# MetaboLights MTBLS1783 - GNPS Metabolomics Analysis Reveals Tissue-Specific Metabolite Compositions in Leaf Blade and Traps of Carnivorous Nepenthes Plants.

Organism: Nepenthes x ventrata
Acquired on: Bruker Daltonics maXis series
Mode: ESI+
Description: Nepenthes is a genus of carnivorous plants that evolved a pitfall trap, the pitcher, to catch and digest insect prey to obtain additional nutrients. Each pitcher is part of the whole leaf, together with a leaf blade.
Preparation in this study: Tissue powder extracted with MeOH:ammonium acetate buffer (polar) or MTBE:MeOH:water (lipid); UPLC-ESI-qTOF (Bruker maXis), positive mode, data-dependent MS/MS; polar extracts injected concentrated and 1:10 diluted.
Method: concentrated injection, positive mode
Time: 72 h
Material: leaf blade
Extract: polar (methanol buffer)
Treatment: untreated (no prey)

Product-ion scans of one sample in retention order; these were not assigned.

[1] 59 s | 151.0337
66.0194 47
68.9815 23
86.9935 51
96.9862 10
100.0249 38
102.0213 9
105.0034 87
106.0040 17
110.0095 14
111.0098 17
118.0355 53
123.0139 72
124.0140 19
128.0196 100
129.0200 19
146.0291 99
147.0315 18
148.0258 11

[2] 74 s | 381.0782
103.9483 8
106.9520 6
108.9470 12
155.1167 12
174.9374 9
176.9302 8
201.0171 7
219.0286 9
221.0271 9
226.9744 6
229.0191 10
244.9605 8
244.9963 5
290.0266 7
381.0818 100

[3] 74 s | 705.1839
122.9236 23
124.9216 8
212.9586 10
261.9519 8
304.8991 6
308.9005 13
334.9702 10
347.0283 7
365.0963 6
425.0525 12
472.8131 6
543.1339 30
566.9229 6
636.9142 6
638.9530 6
657.9745 7
660.8903 6
705.1839 100

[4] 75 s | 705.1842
106.9489 12
122.9230 29
136.9491 9
166.9488 13
244.9883 10
245.0477 11
264.9690 11
274.8700 9
289.0426 10
365.1037 14
402.9615 11
416.0211 10
420.9450 9
433.0415 12
525.0185 10
543.1345 37
545.1392 14
705.1857 100

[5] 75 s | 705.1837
67.0860 5
122.9290 5
124.9278 7
166.9494 6
190.9117 9
229.9778 6
236.9094 8
296.0221 7
304.9299 6
338.9570 6
423.0826 10
424.0832 6
523.8531 6
543.1375 18
544.1494 6
549.1625 5
570.7974 6
705.1901 100

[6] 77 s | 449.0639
106.9512 15
108.9627 11
124.9850 9
162.9962 11
166.9604 17
196.9799 8
203.0555 16
226.9823 20
240.9908 10
266.9498 7
268.9908 8
294.9034 10
297.9721 9
343.0244 7
365.1055 45
380.9133 7
381.0783 100
403.0591 11

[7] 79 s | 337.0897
62.9821 34
101.0085 100
103.0259 34
108.9492 52
113.0172 30
138.9618 32
139.0238 27
155.0172 33
156.9811 37
170.0261 28
177.0484 28
181.0091 48
181.9738 42
187.0360 30
199.9879 67
205.0262 41
277.0757 30
335.0867 30

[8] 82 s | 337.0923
110.9772 42
115.0250 49
119.0233 64
120.9887 46
123.0035 97
124.9898 48
139.0218 53
143.0177 64
155.0182 94
159.0138 87
162.9988 74
179.0346 43
181.0053 65
219.0359 100
249.0405 53
260.9224 42
263.0607 42
276.2675 42

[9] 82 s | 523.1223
85.0295 8
104.9918 10
145.0504 10
162.9965 14
164.9992 7
180.9015 7
181.0079 100
183.0132 5
192.9955 5
199.0062 7
203.0532 20
241.0149 11
253.0147 5
301.0439 10
354.1118 11
365.1046 71
366.1132 7
523.1282 5

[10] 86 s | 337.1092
62.9813 13
69.0368 8
70.0647 8
73.0305 7
98.9847 7
101.0078 8
111.0027 8
112.0061 7
119.0214 11
131.0185 9
142.9436 8
143.0158 14
195.0300 8
199.0082 12
200.9752 8
217.0211 7
219.0348 26
337.1105 100

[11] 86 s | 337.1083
70.9985 6
111.0059 6
112.0068 6
113.0070 8
117.0070 7
119.0379 8
120.0205 7
123.0229 7
125.0202 5
155.0175 11
159.0139 10
171.0093 6
173.0331 6
177.0211 6
199.9729 5
219.0371 19
229.0195 9
337.1084 100

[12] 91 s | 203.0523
47.0484 16
55.0547 11
57.0244 15
57.0344 13
57.0484 12
69.0362 13
70.0664 15
73.0286 19
81.0664 10
89.0089 10
97.0274 14
109.8470 15
131.0224 11
136.0184 12
147.0491 10
184.1051 11
189.0223 10
203.0519 100

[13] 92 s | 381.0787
98.9782 12
114.9459 10
127.0074 17
145.9643 6
147.0901 11
191.0373 9
200.0065 10
200.0513 17
219.0206 11
220.7992 8
231.0962 6
233.0082 8
235.0388 11
249.0159 4
290.0455 8
381.0810 100

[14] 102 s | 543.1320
81.9498 10
83.9653 8
115.9585 10
141.9456 9
145.9648 10
163.0727 8
174.9680 8
233.1170 7
235.9944 8
237.0359 12
240.9892 9
267.9333 9
275.9861 9
280.0484 13
351.0511 8
353.0181 9
381.0799 10
543.1348 100

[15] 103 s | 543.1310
141.9711 7
143.9483 6
174.9649 6
186.9641 11
189.0231 6
192.9575 6
216.9810 10
254.0014 8
274.9389 6
325.0316 8
381.0111 7
382.0146 6
383.0190 5
471.1238 6
541.1426 4
543.1326 100

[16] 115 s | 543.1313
100.9426 11
132.1095 8
147.9274 7
154.8061 7
176.9841 10
181.9997 7
216.9755 6
219.9630 8
251.9949 13
353.0467 11
362.0140 5
382.0815 5
383.0230 10
384.0147 6
462.9986 8
471.1160 8
493.1138 6
543.1340 100

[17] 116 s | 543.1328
157.9626 14
172.9887 6
173.9607 9
174.9673 6
185.9609 6
186.9698 8
187.9415 10
260.9665 9
269.0146 8
285.9906 8
302.9905 10
313.8661 7
381.0868 7
382.0114 8
399.0582 8
431.9937 7
473.1254 8
543.1342 100

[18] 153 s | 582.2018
133.0950 15
151.0433 14
161.0596 34
167.0706 14
178.0611 17
180.0844 20
189.0527 13
193.0868 53
201.0629 14
217.0524 12
251.0923 16
261.0734 10
293.0979 11
310.0990 14
319.0787 10
341.1266 14
385.1108 100
471.1313 11

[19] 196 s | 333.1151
61.0308 6
71.0115 14
85.0328 13
85.0650 10
93.0377 6
99.0093 9
107.0098 9
116.0677 11
165.1605 12
171.0262 9
171.0633 7
172.0351 6
333.1150 100

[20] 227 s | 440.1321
123.0432 18
137.0353 10
150.0542 100
151.0591 16
153.0195 17
176.0755 7
179.0318 6
205.0445 8
223.9779 8
232.1018 6
261.0913 7
267.0719 13
284.0675 13
285.0783 6
288.0864 8
313.0776 6
403.8240 8
404.1124 6

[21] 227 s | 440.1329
74.0612 8
101.0609 9
117.9675 6
123.0426 18
131.0298 6
138.0563 6
139.0397 6
150.0309 6
150.0549 100
151.0539 13
155.9481 9
196.9939 9
209.0422 7
211.0751 6
222.0348 7
251.0586 6
288.0805 6
440.1320 18

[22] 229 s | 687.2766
124.0772 6
132.0792 12
137.0607 6
146.0591 4
170.0536 4
170.9047 6
188.0710 66
189.0695 9
205.0740 4
205.0983 100
220.1187 4
224.0686 5
238.9949 5
417.0850 5
435.1680 5

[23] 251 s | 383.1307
137.0606 8
152.0672 16
154.0469 8
166.9697 9
184.0624 7
193.1401 11
215.0686 8
239.0069 10
265.0728 8
275.1211 5
279.0225 8
365.0830 9
367.1198 11
383.1325 100

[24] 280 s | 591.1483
136.0446 11
139.0392 100
150.0540 29
199.0694 9
256.0663 10
269.0475 15
271.0544 10
283.0619 14
283.9961 11
287.0507 15
291.0792 16
299.0611 15
301.0688 24
303.0937 14
439.1035 14
451.1713 10
530.1223 10
572.1319 10

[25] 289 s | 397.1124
116.9795 3
135.0583 3
149.0584 2
151.0386 15
152.0448 3
161.0621 3
163.0732 2
176.0488 2
190.0610 7
191.0710 8
193.0492 10
200.0939 3
204.0879 2
217.0464 4
235.0611 100
236.0634 14
237.0692 4
395.1331 2

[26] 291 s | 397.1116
135.0782 2
151.0394 15
152.0443 2
190.0615 4
191.0684 7
193.0482 4
217.0502 5
235.0597 100
236.0626 13

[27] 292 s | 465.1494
95.0027 9
111.0706 8
123.0433 25
124.0461 9
139.0363 7
147.0423 30
151.0380 100
151.0627 8
153.0163 21
153.0542 7
163.0714 8
165.0532 8
181.0483 14
215.9717 7
303.0442 15
303.0847 70
304.0899 12
305.0898 8

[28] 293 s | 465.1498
48.0450 4
49.0484 4
95.0493 4
123.0437 19
125.0539 4
139.0381 10
147.0452 13
151.0388 100
152.0409 5
161.0573 5
163.0367 6
163.0685 11
165.0534 10
181.0476 10
207.0648 8
303.0524 5
303.0863 91
304.0887 17

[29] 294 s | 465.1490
74.0234 3
109.0283 3
119.0482 4
123.0434 21
139.0390 7
147.0449 20
151.0388 100
152.0432 9
161.0598 3
163.0711 16
165.0540 12
175.0400 3
181.0500 5
193.0492 4
207.0653 8
243.0681 4
303.0859 85
304.0891 10

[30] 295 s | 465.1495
109.0274 7
123.0439 24
139.0399 11
147.0433 14
151.0384 100
152.0409 4
153.0537 5
163.0385 4
163.0704 13
165.0528 10
175.0401 3
181.0479 6
187.0759 3
193.0492 9
207.0674 5
303.0485 5
303.0858 92
304.0899 14

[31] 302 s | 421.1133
68.9980 14
105.0326 12
123.0434 100
127.0380 31
139.0360 12
153.0198 61
163.0426 16
165.0169 15
189.0615 13
194.0253 13
233.0434 12
240.0315 13
243.8329 15
263.0531 15
306.9892 11
312.0441 11
375.0736 11
385.0868 18

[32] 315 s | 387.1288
69.0330 10
70.0655 23
105.0326 7
109.0866 10
114.0311 12
116.0566 10
123.0446 28
133.0668 7
149.0557 7
151.0394 9
167.0694 100
168.0764 12
177.0511 9
180.0768 7
194.0920 13
211.1003 18
285.7968 8
325.0741 7

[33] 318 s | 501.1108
101.9760 9
123.0435 100
124.0459 11
127.0396 31
135.0421 21
153.0172 44
163.0375 51
171.0280 9
175.0354 14
193.0387 9
205.0526 9
205.1198 10
233.0375 9
247.0628 10
269.0430 11
271.0601 21
276.0562 11
340.0697 15

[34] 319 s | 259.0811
91.0557 9
91.0734 8
114.0306 8
116.0494 16
117.0437 8
127.0588 8
129.0476 10
131.0578 10
143.0469 10
143.0631 8
144.0456 8
170.0350 10
184.8766 10
214.0617 8
229.0739 8
230.0569 8
233.0668 10
259.0826 100

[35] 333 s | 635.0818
194.9726 12
222.9704 9
314.9934 20
318.0151 10
319.0094 8
326.9881 18
329.0091 12
342.9886 9
343.9992 100
345.0061 58
346.0085 18
347.0103 10
362.0283 11
363.0167 9
364.0037 9
482.0320 24
483.0373 32
497.0475 22

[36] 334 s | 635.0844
123.0450 17
204.9677 9
258.0026 8
301.6842 8
301.9832 9
317.0106 7
319.0110 8
326.9976 15
343.9979 100
345.0036 68
347.0099 11
362.0141 9
482.0345 19
483.0321 28
484.0386 14
497.0593 9
500.0488 9
501.0483 8

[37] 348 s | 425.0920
77.0391 12
123.0436 100
129.1007 10
135.0430 13
136.0484 13
139.0378 60
147.1133 11
163.0389 14
177.0540 15
179.0342 25
189.0152 12
224.9786 14
245.0438 67
275.0497 11
287.0582 18
289.0711 12
299.0591 16
423.1241 12

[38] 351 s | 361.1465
63.9794 10
81.0699 12
105.0712 14
107.0857 13
109.0687 10
113.0626 11
119.0864 8
136.1233 11
179.1043 7
180.1324 9
187.0401 11
197.1175 12
198.1225 12
215.0287 5
253.0446 8
271.0675 5
299.0591 5
361.1457 100

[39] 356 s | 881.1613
123.0465 9
151.0392 17
153.0184 100
247.0600 32
248.0617 8
271.0604 33
283.0598 11
287.0510 27
311.0464 8
331.0508 11
397.0982 8
407.0764 11
416.0853 12
419.0743 9
441.0839 19
442.0848 10
542.1158 8
712.1340 8

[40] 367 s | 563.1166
111.0084 11
121.0807 12
124.0524 11
131.0513 19
135.0514 10
153.0181 23
161.0253 10
163.0380 31
163.0729 13
259.0609 100
260.0625 23
271.0613 55
271.7855 11
303.0424 11
393.0956 37
394.0966 14
411.0968 13
563.1176 17

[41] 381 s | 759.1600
260.9820 21
272.9403 12
300.9968 16
302.9936 41
304.0024 16
305.0085 18
329.0065 14
331.0215 17
341.0125 13
342.0125 46
343.0208 16
371.0184 14
407.0425 100
408.0447 13
435.0493 35
597.1094 48
598.1086 16
599.1046 15

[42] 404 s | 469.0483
123.0401 24
125.0229 12
125.9905 10
137.0579 9
148.0639 11
153.0186 100
153.0459 9
155.0490 10
167.0283 14
167.0753 11
187.0698 10
209.0815 11
243.0913 8
271.9761 10
333.0959 9
357.9979 8
372.9904 15
444.9926 10

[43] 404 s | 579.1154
123.0442 83
127.0378 86
139.0382 70
151.0395 27
153.0175 100
163.0383 65
191.0301 23
203.0324 40
247.0615 60
248.0663 22
257.0427 23
271.0591 35
283.0606 47
287.0555 61
289.0715 35
291.0868 28
409.0938 47
427.1030 29

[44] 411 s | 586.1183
123.0399 13
123.0570 8
127.0376 20
128.0426 10
153.0181 100
154.0194 12
165.0546 14
208.0288 8
245.0517 8
247.0584 12
253.0449 9
257.0434 17
268.0350 8
271.0606 8
273.0757 9
340.0705 8
349.0754 10
416.0959 8

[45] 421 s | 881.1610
123.0441 12
153.0183 100
154.0208 4
189.0150 4
259.0592 4
271.0594 28
272.0606 7
287.0539 7
303.0520 5
393.1022 4
397.0989 8
407.0688 4
409.0936 6
441.0869 20
453.0885 5
541.1143 6
561.1063 4
711.1221 4

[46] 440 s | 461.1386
87.9791 10
106.9681 11
107.0497 100
108.0527 21
123.0418 19
151.0739 10
205.0510 20
232.0722 11
235.0628 11
253.0849 10
294.0518 17
301.0690 22
309.0799 45
311.0893 13
341.0963 26
443.1353 21
444.1415 19
461.1434 68

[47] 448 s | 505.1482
73.0461 4
109.1009 4
123.0417 8
133.0624 4
137.0588 4
138.0546 4
173.0578 4
221.0849 4
273.1157 6
303.0507 6
315.0994 5
343.0005 4
343.0960 100
343.1727 4
344.1013 31
345.1018 12
386.0444 4
505.1407 9

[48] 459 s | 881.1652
151.0386 7
153.0183 100
155.0221 9
179.0359 10
258.0546 7
271.0594 26
272.0606 12
283.0589 7
287.0561 9
291.0504 13
393.0982 12
394.3777 6
409.0948 11
415.0769 13
433.0840 10
441.0771 14
442.0863 12
579.1194 6

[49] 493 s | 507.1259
165.0525 5
169.0070 5
169.1018 9
189.1487 4
204.0764 9
214.0813 11
217.0345 5
229.0462 5
262.0566 5
317.0776 47
319.0859 6
345.0754 100
346.0750 28
379.0949 8
451.2724 8
456.8770 5
489.1312 5
490.0969 4

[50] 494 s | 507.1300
135.0458 4
137.0641 3
147.1290 4
148.0802 4
153.0180 3
175.8089 5
181.0491 5
221.0812 3
234.0896 4
255.0715 4
263.0395 6
317.0824 25
345.0758 100
345.1815 6
346.0793 22
359.1160 5
374.1061 5
507.1241 12

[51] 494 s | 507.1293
85.0297 5
213.1260 5
227.0395 6
233.0812 6
241.2309 3
245.0931 4
272.0751 4
317.0190 4
317.0797 53
318.0837 29
344.1242 4
345.0747 100
346.0775 33
347.0826 8
400.1002 3
433.4654 4
477.0584 5
507.1308 12

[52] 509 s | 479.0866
79.0573 8
85.0269 9
85.0686 6
103.0382 8
113.0246 15
123.0426 27
124.0554 6
163.0384 7
205.0474 15
219.0290 6
229.0515 7
302.0423 30
303.0484 100
304.0502 16
312.0805 5
317.0662 48
325.0757 9
477.1200 7

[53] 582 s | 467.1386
111.0431 7
117.0376 13
122.9394 7
123.0434 31
127.0369 7
137.1325 9
139.0385 100
145.0269 18
149.0600 9
153.0194 7
161.0592 9
177.0546 43
192.0580 11
275.2345 10
278.0089 7
300.0657 9
319.1341 9
356.0999 11

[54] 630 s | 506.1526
132.0570 13
149.0224 8
163.0391 7
182.0582 9
203.0723 9
204.7910 11
212.0761 8
300.0806 9
301.0819 10
304.1095 8
312.0850 10
317.0791 8
330.0904 19
343.0927 48
344.1037 100
345.1082 37
386.1262 9
504.1875 7

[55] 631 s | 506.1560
68.0503 6
147.0416 6
158.0972 5
163.0557 7
187.0384 7
189.0530 6
231.0810 5
301.0848 7
302.0805 6
317.0821 6
343.0984 50
343.1356 8
344.1028 100
345.1057 20
403.0860 6
445.0913 5
471.3103 5
487.3463 6

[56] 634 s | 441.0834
117.1489 11
123.0430 26
133.0985 9
135.0448 9
139.0363 8
150.0927 10
151.0740 10
152.0450 8
153.0181 100
163.0387 11
173.0604 8
179.0346 17
183.0442 8
221.1923 8
241.1063 8
271.0659 16
280.0975 8
331.0421 10

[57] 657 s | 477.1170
93.0712 15
101.0215 14
123.0427 43
137.0578 16
154.0829 17
160.0345 14
173.0592 30
189.0535 23
229.0487 76
279.0659 20
297.0845 16
303.0487 51
309.0724 28
325.0715 100
326.0706 24
337.0662 47
338.0751 30
477.1217 22

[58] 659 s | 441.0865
71.0487 7
109.1007 9
123.0432 20
127.0357 14
139.0366 15
145.0349 10
153.0191 100
173.0555 8
192.0391 9
201.0489 13
201.0946 13
225.0596 8
251.0665 11
253.1402 9
271.0608 8
287.0554 9
290.0803 8
331.0455 21

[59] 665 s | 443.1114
69.0673 6
81.0702 8
123.0786 9
147.0469 7
151.0747 55
153.0171 13
175.1101 7
177.0918 14
189.1256 7
191.1075 8
238.0585 6
263.0713 22
269.2107 11
279.0642 8
291.0653 100
292.0714 29
425.2963 8
443.1136 35

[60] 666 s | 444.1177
69.0451 6
123.0447 12
139.0411 6
147.0437 7
151.0749 75
153.0189 6
163.1109 8
191.1050 21
237.0562 9
246.0684 10
263.0681 14
285.1844 9
291.0665 100
292.0667 27
293.0724 11
425.3068 9
426.3101 8
444.1143 9

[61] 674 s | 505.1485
96.0085 5
108.0600 5
137.0987 5
155.1082 6
162.0535 5
181.0519 5
208.0718 5
253.0817 4
295.1895 4
317.0787 9
343.0963 100
344.0982 43
345.0725 12
345.1067 17
346.1174 4
430.0910 6
457.1446 5
505.1485 13

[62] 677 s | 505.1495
65.9893 8
113.0207 3
118.0584 3
146.1103 2
162.0701 3
210.2307 2
289.0758 2
317.0860 7
343.0960 100
343.1819 3
344.0974 20
345.0728 13
345.1011 7
355.0489 2
417.1033 2
447.1000 3
477.1737 3
505.1495 17

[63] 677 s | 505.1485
91.0383 4
98.9950 4
165.0877 4
219.1333 3
229.0800 3
233.0800 6
235.1714 4
247.0773 4
315.1050 10
317.0836 9
327.0548 3
343.0967 100
343.7980 3
344.0997 32
345.0762 14
345.1060 9
471.1204 3
505.1489 6

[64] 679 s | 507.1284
92.0566 5
119.0864 6
123.0476 5
133.0970 6
252.0378 6
295.1027 5
317.0836 57
330.0860 6
340.1880 7
343.0976 40
343.1781 7
344.0999 23
345.0766 100
346.0797 12
350.8523 5
400.0946 7
466.1566 5
507.1328 9

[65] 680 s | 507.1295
85.0269 6
155.0479 4
222.0784 6
236.1020 5
288.8072 6
303.0521 4
317.0804 39
318.0864 12
343.0991 18
344.1010 10
345.0750 100
346.0771 15
416.0899 4
433.2755 4
446.0916 6
475.1704 6
505.1980 5
507.1271 14

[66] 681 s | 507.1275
69.0329 6
98.0306 7
145.0457 7
201.0349 6
251.8402 6
292.7609 6
297.1094 6
317.0816 74
318.0859 13
329.0746 7
343.0948 9
344.0605 6
344.0957 8
345.0763 100
345.1354 10
346.0813 48
447.0986 6
507.1288 29

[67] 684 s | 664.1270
159.0266 4
174.0654 5
249.0398 4
273.0443 6
277.0475 6
283.0960 5
296.0983 5
419.1459 5
426.1069 4
427.1403 7
440.1433 4
488.0974 100
488.1911 5
489.1016 19
490.1191 5
501.1406 4
503.3197 4
664.1345 10

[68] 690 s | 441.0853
107.0479 11
108.0562 9
133.0990 10
135.0431 13
136.0799 7
139.0421 19
151.0734 9
153.0183 100
167.0753 8
177.0846 11
191.1051 9
194.0896 8
271.0664 7
275.0551 8
331.0462 8
331.0714 9
332.0488 12
423.1462 8

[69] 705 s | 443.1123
99.0876 7
123.0419 11
124.0823 7
147.0429 13
151.0765 19
153.0225 10
155.0570 7
174.1022 6
175.1118 7
179.0354 7
189.1222 7
209.1888 8
221.0985 8
277.0475 9
291.0650 100
292.0648 15
321.0822 6
443.1177 13

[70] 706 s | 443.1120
91.0534 8
119.0511 8
129.0710 6
139.0356 6
141.0790 6
151.0745 24
153.0159 17
179.0338 9
209.0630 10
223.0755 7
235.0729 7
237.0527 8
263.0697 13
279.0668 11
291.0629 100
292.0702 28
394.1332 7
443.1153 20

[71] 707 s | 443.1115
81.0682 15
119.0475 15
123.0433 17
151.0755 16
151.1018 7
153.0199 14
191.1060 11
237.0512 7
237.0814 6
238.0617 6
251.0722 14
279.0615 6
291.0645 100
291.1279 7
292.0697 30
293.0755 14
321.0718 10
443.1115 32

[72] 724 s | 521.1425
85.0311 9
137.0587 8
173.0592 9
181.0461 7
195.1183 7
233.7616 11
235.0587 10
244.1312 7
315.0247 8
316.0735 16
317.0799 91
318.0806 15
331.0977 20
359.0929 100
360.0973 22
360.1615 7
361.1279 7
521.1489 10

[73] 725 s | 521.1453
85.0335 5
91.0376 6
128.8601 5
151.0611 6
183.0628 6
275.1472 7
307.9552 5
316.0751 14
317.0065 6
317.0799 100
318.0836 13
331.0962 19
359.0911 68
360.0993 8
361.0992 17
385.1284 6
501.1852 7
521.1453 6

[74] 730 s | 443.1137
107.0480 8
123.0449 7
137.0543 10
147.0417 7
152.0423 12
153.0170 38
169.1178 10
194.0769 7
218.0931 9
221.1726 11
235.0786 11
263.0677 13
264.0721 9
271.0616 7
291.0643 100
292.0692 22
337.1040 8
443.1077 18
